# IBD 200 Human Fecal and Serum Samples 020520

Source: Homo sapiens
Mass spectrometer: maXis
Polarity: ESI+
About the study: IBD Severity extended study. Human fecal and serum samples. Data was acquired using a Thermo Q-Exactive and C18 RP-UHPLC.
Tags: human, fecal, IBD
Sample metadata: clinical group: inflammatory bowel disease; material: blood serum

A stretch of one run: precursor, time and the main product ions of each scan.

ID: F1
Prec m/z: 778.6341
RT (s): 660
# Peak m/z|Abundance
121.103|0.024
124.997|0.021
146.979|0.045
184.072|1.000
185.074|0.026
211.096|0.027
379.164|0.020
445.206|0.023
639.498|0.097
640.513|0.042
641.508|0.024
775.397|0.021

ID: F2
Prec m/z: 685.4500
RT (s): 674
# Peak m/z|Abundance
685.436|1.000

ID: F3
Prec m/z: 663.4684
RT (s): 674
# Peak m/z|Abundance
123.038|0.030
226.954|0.030
249.102|0.026
269.132|0.028
383.139|0.042
439.205|0.260
440.213|0.075
495.265|1.000
496.267|0.220
497.272|0.062
551.330|0.774
552.329|0.260
553.333|0.065
607.392|0.404
607.465|0.023
608.392|0.256
609.394|0.037
661.388|0.033

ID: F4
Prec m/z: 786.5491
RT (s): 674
# Peak m/z|Abundance
122.095|0.261
123.096|0.050
124.085|1.000
124.998|0.035
184.072|0.874
185.069|0.043
186.076|0.030
495.265|0.072
496.268|0.033
551.329|0.136
552.328|0.076
553.341|0.028
607.390|0.312
608.393|0.053
609.402|0.035
645.481|0.045
663.456|0.341
664.457|0.182
665.517|0.032
743.455|0.058
782.564|0.070
784.574|0.028

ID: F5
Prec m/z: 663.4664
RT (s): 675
# Peak m/z|Abundance
383.141|0.094
439.203|0.187
440.210|0.054
495.265|1.000
496.271|0.370
497.268|0.034
551.329|0.662
552.330|0.245
553.334|0.063
607.392|0.314
608.390|0.164
609.407|0.033

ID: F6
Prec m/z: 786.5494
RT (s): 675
# Peak m/z|Abundance
122.095|0.276
124.085|1.000
125.087|0.078
164.004|0.025
184.071|0.831
185.075|0.084
495.263|0.092
496.265|0.034
551.330|0.193
552.335|0.032
607.392|0.375
608.393|0.199
609.402|0.032
645.484|0.036
663.456|0.450
664.453|0.178
665.456|0.062
666.485|0.032
743.465|0.029
782.582|0.051
783.568|0.055
784.608|0.025

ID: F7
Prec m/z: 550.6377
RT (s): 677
# Peak m/z|Abundance
251.128|0.684
267.118|0.633
283.117|0.592
349.141|0.664
495.283|0.633
547.336|1.000
548.373|0.755

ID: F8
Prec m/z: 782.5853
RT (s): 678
# Peak m/z|Abundance
122.096|0.036
124.085|0.183
124.997|0.022
164.009|0.023
184.071|1.000
185.074|0.088
311.153|0.026
444.261|0.020
551.339|0.033
607.394|0.069
645.477|0.040
646.483|0.030
663.452|0.066
721.491|0.028
743.445|0.036
779.587|0.022
780.529|0.023

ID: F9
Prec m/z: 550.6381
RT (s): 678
# Peak m/z|Abundance
123.040|1.000
237.104|0.808
250.177|0.444
293.170|0.470
323.140|0.397
419.201|0.391
547.356|0.377

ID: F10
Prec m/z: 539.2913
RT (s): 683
# Peak m/z|Abundance
107.954|0.058
121.096|0.063
123.038|0.115
125.016|0.058
158.960|0.050
179.064|0.066
197.075|0.059
237.107|0.061
251.087|0.079
281.292|0.146
282.276|1.000
283.279|0.197
295.149|0.055
299.304|0.224
300.294|0.056
310.311|0.054
369.189|0.054
439.223|0.053
536.604|0.055
537.257|0.181

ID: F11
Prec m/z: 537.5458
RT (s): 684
# Peak m/z|Abundance
80.948|0.041
151.039|0.036
151.066|0.042
235.090|0.043
267.116|0.038
279.159|0.059
281.292|0.164
282.237|0.051
282.277|1.000
283.279|0.155
291.146|0.039
299.303|0.110
300.314|0.040
307.189|0.050
335.143|0.042
351.173|0.042
479.240|0.037

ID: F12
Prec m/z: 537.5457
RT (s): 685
# Peak m/z|Abundance
80.947|0.027
123.039|0.097
135.002|0.027
137.057|0.047
205.083|0.027
223.093|0.046
235.096|0.047
237.104|0.046
251.085|0.027
256.260|0.031
265.103|0.036
281.292|0.177
282.278|1.000
283.281|0.284
293.133|0.046
293.164|0.027
299.304|0.186
300.308|0.094
349.194|0.026
383.124|0.031
492.381|0.026
535.344|0.026

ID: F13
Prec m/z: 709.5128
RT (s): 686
# Peak m/z|Abundance
90.975|0.090
327.220|0.021
641.513|1.000
642.514|0.393
643.518|0.111
707.440|0.020

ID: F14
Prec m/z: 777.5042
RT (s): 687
# Peak m/z|Abundance
184.072|0.351
641.512|1.000
642.517|0.709
643.526|0.064
719.036|0.050
775.479|0.047
775.651|0.051

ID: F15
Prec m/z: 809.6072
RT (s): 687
# Peak m/z|Abundance
181.080|0.048
184.072|1.000
185.074|0.111
295.147|0.037
465.231|0.045
605.540|0.034
622.494|0.075
625.509|0.062
626.516|0.060
641.506|0.327
642.510|0.195
746.481|0.094
749.504|0.093
750.517|0.037
751.518|0.051
805.546|0.051
806.554|0.065
809.597|0.068

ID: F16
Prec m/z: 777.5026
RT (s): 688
# Peak m/z|Abundance
156.984|0.180
179.113|0.063
184.071|0.566
205.080|0.055
226.948|0.067
240.969|0.058
350.166|0.056
552.811|0.065
615.508|0.093
641.510|1.000
642.521|0.422
643.511|0.073

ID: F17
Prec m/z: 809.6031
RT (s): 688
# Peak m/z|Abundance
146.982|0.130
184.072|1.000
226.949|0.054
323.149|0.053
369.188|0.056
603.545|0.061
622.484|0.101
625.526|0.080
641.514|0.234
642.515|0.199
744.138|0.044
746.494|0.059
747.484|0.092
749.506|0.136
750.509|0.050
805.556|0.083

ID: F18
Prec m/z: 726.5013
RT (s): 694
# Peak m/z|Abundance
105.067|0.030
124.047|0.035
301.143|0.024
380.191|0.029
385.183|0.028
440.198|0.025
641.515|0.086
642.513|0.030
643.508|0.027
670.606|0.027
685.432|1.000
686.441|0.420
687.443|0.142
723.388|0.033
724.558|0.030

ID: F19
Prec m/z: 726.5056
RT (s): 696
# Peak m/z|Abundance
116.997|0.030
148.979|0.032
353.192|0.042
381.193|0.033
551.337|0.041
641.502|0.037
658.501|0.030
669.604|0.036
685.435|1.000
686.440|0.475
687.437|0.131
723.407|0.030

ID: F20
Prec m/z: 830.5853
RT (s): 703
# Peak m/z|Abundance
86.099|0.214
127.145|0.201
146.978|0.303
184.072|0.229
226.952|0.201
259.045|0.186
429.879|0.207
625.501|0.189
647.502|1.000
771.491|0.616
827.705|0.180
830.576|0.979

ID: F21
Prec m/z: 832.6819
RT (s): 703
# Peak m/z|Abundance
146.980|0.720
226.950|0.481
259.180|0.239
407.190|0.296
647.494|0.835
648.506|0.934
771.485|1.000
775.538|0.420
830.577|0.839

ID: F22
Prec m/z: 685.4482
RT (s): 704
# Peak m/z|Abundance
123.039|0.755
158.962|0.830
203.024|0.681
205.085|1.000
237.111|0.670
392.230|0.670
399.198|0.681
683.414|0.659
683.587|0.873

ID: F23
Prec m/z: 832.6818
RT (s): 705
# Peak m/z|Abundance
86.095|0.440
137.058|0.261
146.978|0.826
158.964|0.394
173.077|0.241
226.944|0.286
320.866|0.261
425.187|0.253
647.508|1.000
648.515|0.320
651.532|0.295
653.544|0.303
771.496|0.934
830.565|0.926

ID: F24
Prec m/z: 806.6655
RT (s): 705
# Peak m/z|Abundance
146.978|0.442
184.070|1.000
209.077|0.108
226.951|0.355
247.091|0.103
264.262|0.238
367.204|0.133
407.200|0.107
478.338|0.191
599.505|0.360
603.535|0.191
621.490|0.673
622.481|0.337
630.619|0.259
631.643|0.105
667.523|0.147
745.470|0.707
746.484|0.451
749.503|0.297
792.682|0.105
803.498|0.108
804.546|0.731

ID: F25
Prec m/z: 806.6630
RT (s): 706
# Peak m/z|Abundance
123.039|0.095
144.926|0.091
146.980|0.111
184.072|1.000
226.949|0.091
264.265|0.154
441.216|0.097
621.484|0.357
622.480|0.133
625.514|0.109
630.619|0.105
670.614|0.111
745.479|0.508
746.472|0.197
747.484|0.109
749.510|0.084
750.508|0.105
803.368|0.079
804.560|0.546

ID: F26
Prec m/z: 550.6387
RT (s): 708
# Peak m/z|Abundance
123.042|0.455
193.093|0.398
209.077|0.403
237.109|0.372
251.085|0.414
266.284|1.000
295.116|0.597
299.345|0.351
337.159|0.361
381.160|0.298
417.274|0.361
457.415|0.314
547.356|0.403
548.344|0.351

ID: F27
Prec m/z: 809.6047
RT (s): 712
# Peak m/z|Abundance
109.100|0.053
146.980|0.139
184.071|1.000
185.075|0.046
200.950|0.039
226.950|0.041
262.249|0.041
325.126|0.040
395.159|0.044
603.535|0.055
622.482|0.077
625.506|0.066
626.518|0.051
627.526|0.039
642.003|0.042
670.607|0.041
747.489|0.052
749.512|0.106
750.522|0.053
805.564|0.043
806.646|0.168
809.601|0.117

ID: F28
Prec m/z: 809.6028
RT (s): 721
# Peak m/z|Abundance
80.946|0.027
86.094|0.023
146.980|0.105
184.072|1.000
185.073|0.081
216.922|0.075
603.541|0.025
621.476|0.021
622.491|0.096
623.491|0.026
625.514|0.063
671.498|0.028
746.493|0.033
749.504|0.047
750.516|0.036
805.554|0.054
806.574|0.042

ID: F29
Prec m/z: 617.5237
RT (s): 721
# Peak m/z|Abundance
107.965|0.288
158.962|0.203
216.919|0.472
268.996|0.172
290.934|0.178
342.162|0.167
353.189|0.172
393.966|0.240
415.971|0.203
475.987|0.305
478.003|0.297
540.005|0.469
558.019|0.288
614.551|0.161
615.587|1.000

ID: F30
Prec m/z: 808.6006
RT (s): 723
# Peak m/z|Abundance
86.096|0.038
146.979|0.126
184.071|1.000
185.076|0.034
599.505|0.030
621.484|0.114
622.492|0.115
623.496|0.024
625.517|0.080
626.525|0.040
745.476|0.066
746.486|0.063
747.479|0.022
748.558|0.020
749.503|0.068
750.517|0.030
804.554|0.107
805.559|0.091
806.559|0.056

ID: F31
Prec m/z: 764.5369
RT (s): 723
# Peak m/z|Abundance
95.084|0.075
109.101|0.063
164.007|0.075
184.071|0.643
185.074|0.084
226.947|0.085
239.235|0.073
313.277|0.082
314.277|0.071
396.329|0.060
585.532|0.064
617.504|0.113
623.505|1.000
624.509|0.686
625.512|0.164
626.521|0.065
627.536|0.132
643.524|0.219
644.529|0.085
707.375|0.059
761.550|0.057
762.495|0.071

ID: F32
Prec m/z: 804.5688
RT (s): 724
# Peak m/z|Abundance
86.095|0.055
146.980|0.221
184.072|1.000
185.075|0.074
599.500|0.038
600.496|0.022
603.530|0.025
621.483|0.269
622.493|0.096
623.484|0.038
625.513|0.045
745.476|0.248
746.480|0.115
747.487|0.032
748.553|0.037
749.512|0.047

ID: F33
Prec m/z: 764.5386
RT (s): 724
# Peak m/z|Abundance
123.115|0.028
145.100|0.035
159.118|0.025
164.005|0.062
184.072|0.288
185.072|0.038
226.950|0.045
239.232|0.037
354.278|0.028
385.271|0.025
454.290|0.032
603.529|0.023
623.503|1.000
624.507|0.436
624.577|0.023
625.513|0.111
626.517|0.051
627.544|0.050
628.553|0.023
643.526|0.111
709.512|0.058
762.508|0.046

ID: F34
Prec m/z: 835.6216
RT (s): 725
# Peak m/z|Abundance
86.094|0.223
146.979|0.673
184.071|1.000
216.921|0.229
218.920|0.158
648.502|0.264
649.516|0.111
650.576|0.184
651.530|0.558
652.532|0.229
653.539|0.109
654.620|0.150
772.497|0.262
773.498|0.215
774.584|0.246
775.526|0.580
776.531|0.415
778.608|0.185
779.514|0.099
831.578|0.509
832.573|0.279
833.659|0.327

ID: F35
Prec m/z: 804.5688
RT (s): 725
# Peak m/z|Abundance
86.094|0.036
146.980|0.141
184.072|1.000
185.075|0.045
599.503|0.024
621.484|0.255
622.490|0.100
623.493|0.026
625.511|0.042
745.479|0.183
746.484|0.091
747.485|0.027
748.560|0.036
749.509|0.050

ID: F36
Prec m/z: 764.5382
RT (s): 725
# Peak m/z|Abundance
81.068|0.028
120.964|0.030
133.100|0.025
164.007|0.059
184.072|0.349
185.078|0.032
226.951|0.049
239.236|0.050
313.271|0.046
341.305|0.024
354.280|0.051
385.274|0.032
621.479|0.024
623.502|1.000
624.507|0.467
625.511|0.118
626.512|0.044
627.538|0.072
628.545|0.024
643.536|0.024
707.498|0.025
762.503|0.034

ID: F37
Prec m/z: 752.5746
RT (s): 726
# Peak m/z|Abundance
86.095|0.081
121.099|0.077
146.979|0.163
184.071|1.000
216.921|0.101
226.952|0.119
279.271|0.122
337.275|0.077
352.896|0.086
359.263|0.101
361.272|0.155
363.279|0.075
364.262|0.177
389.256|0.067
389.300|0.554
390.309|0.176
392.293|0.098
412.867|0.066
549.485|0.074
571.463|0.180
695.456|0.190
696.463|0.086

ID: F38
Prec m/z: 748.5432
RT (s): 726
# Peak m/z|Abundance
129.055|0.054
146.981|0.068
184.072|1.000
185.073|0.095
216.918|0.068
226.950|0.173
243.946|0.057
336.924|0.088
352.891|0.054
359.258|0.188
361.274|0.379
364.261|0.114
389.306|0.282
390.269|0.077
546.257|0.081
603.542|0.263
604.538|0.260
605.547|0.090
611.535|0.090
690.484|0.085
705.481|0.054
746.609|0.083

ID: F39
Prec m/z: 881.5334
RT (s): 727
# Peak m/z|Abundance
158.962|0.096
184.071|0.112
226.950|0.087
283.017|1.000
284.019|0.063
336.923|0.114
362.918|0.048
404.913|0.065
472.903|0.102
540.900|0.051
546.242|0.058
599.496|0.157
608.882|0.046
621.484|0.164
622.482|0.093
623.489|0.042
627.528|0.045
751.563|0.042
809.582|0.138
810.595|0.127
811.601|0.043
879.501|0.067

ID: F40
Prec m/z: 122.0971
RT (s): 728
# Peak m/z|Abundance
62.928|0.034
63.021|0.021
64.928|0.022
65.036|0.026
77.037|0.271
78.039|0.053
79.053|0.367
80.051|0.075
81.032|0.023
91.051|0.041
92.047|0.089
93.067|0.033
94.063|0.063
95.063|0.022
104.049|0.024
105.043|0.084
106.063|1.000
107.071|0.307
108.073|0.025
120.079|0.530
122.094|0.559

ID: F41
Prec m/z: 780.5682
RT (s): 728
# Peak m/z|Abundance
86.095|0.089
146.979|0.424
184.072|1.000
185.073|0.031
226.950|0.061
465.238|0.031
575.503|0.098
576.514|0.029
597.485|0.353
598.489|0.136
598.555|0.055
599.494|0.057
652.461|0.022
711.547|0.045
721.477|0.387
722.483|0.204
722.549|0.075
723.490|0.094
723.551|0.022
724.485|0.023

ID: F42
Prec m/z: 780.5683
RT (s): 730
# Peak m/z|Abundance
86.094|0.076
146.980|0.384
184.072|1.000
185.076|0.042
226.950|0.034
465.233|0.031
575.504|0.135
576.505|0.053
597.486|0.376
598.492|0.142
598.557|0.021
599.493|0.045
711.536|0.023
721.478|0.463
722.485|0.200
722.543|0.051
723.484|0.061
723.554|0.024

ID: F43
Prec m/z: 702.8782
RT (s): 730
# Peak m/z|Abundance
90.973|0.036
158.963|0.090
184.072|1.000
185.076|0.077
186.080|0.035
226.951|0.694
227.951|0.048
228.954|0.038
362.926|0.116
430.918|0.034

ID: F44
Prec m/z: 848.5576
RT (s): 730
# Peak m/z|Abundance
86.093|0.040
146.979|0.145
158.961|0.071
184.073|0.094
216.919|0.046
226.955|0.078
275.959|0.067
277.966|0.038
293.974|0.046
478.319|0.040
502.324|0.133
504.348|0.041
597.484|0.218
721.474|0.367
722.492|0.123
723.496|0.067
780.554|1.000
781.555|0.507
782.550|0.140
782.632|0.042
783.554|0.060
848.548|0.064

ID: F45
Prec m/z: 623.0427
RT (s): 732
# Peak m/z|Abundance
125.990|0.050
289.944|0.057
311.949|0.048
331.955|0.088
332.942|0.050
351.954|0.067
353.951|0.065
373.964|0.076
393.971|0.174
413.981|0.103
415.974|0.066
455.990|0.156
457.980|0.077
475.991|0.164
477.989|0.443
478.996|0.064
540.004|1.000
541.003|0.135
558.012|0.301

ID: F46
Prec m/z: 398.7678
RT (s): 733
# Peak m/z|Abundance
86.095|0.123
95.086|0.038
115.961|0.062
124.998|0.106
133.968|0.039
163.014|0.122
181.023|0.033
184.070|0.054
188.917|0.048
232.925|0.032
283.262|0.033
295.191|0.077
313.204|0.092
319.194|0.885
320.195|0.162
321.201|0.062
331.213|0.060
337.205|1.000
338.207|0.220
339.218|0.054
355.215|0.052
379.309|0.032

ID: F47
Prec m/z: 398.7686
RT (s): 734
# Peak m/z|Abundance
86.094|0.088
95.086|0.035
115.961|0.040
124.997|0.115
163.014|0.140
166.062|0.031
180.957|0.032
181.025|0.068
188.914|0.051
206.926|0.032
214.914|0.050
232.928|0.063
250.935|0.049
283.262|0.029
295.195|0.054
313.203|0.049
319.193|0.678
320.198|0.129
331.213|0.031
337.203|1.000
338.204|0.116
339.218|0.041

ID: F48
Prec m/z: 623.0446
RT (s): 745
# Peak m/z|Abundance
289.942|0.055
291.938|0.051
331.954|0.067
351.962|0.044
393.969|0.151
413.976|0.112
415.973|0.135
455.985|0.156
457.987|0.047
475.993|0.168
477.989|0.303
478.989|0.046
540.005|1.000
541.009|0.128
558.014|0.321
559.022|0.081

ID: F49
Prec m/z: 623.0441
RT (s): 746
# Peak m/z|Abundance
289.940|0.050
331.950|0.088
351.958|0.067
393.969|0.115
413.977|0.128
415.972|0.145
455.983|0.172
475.992|0.230
477.989|0.395
540.005|1.000
541.004|0.124
558.012|0.322

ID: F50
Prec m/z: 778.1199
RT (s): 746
# Peak m/z|Abundance
157.044|0.053
157.082|1.000
158.084|0.257
622.025|0.111
643.993|0.053
661.148|0.061
679.634|0.054
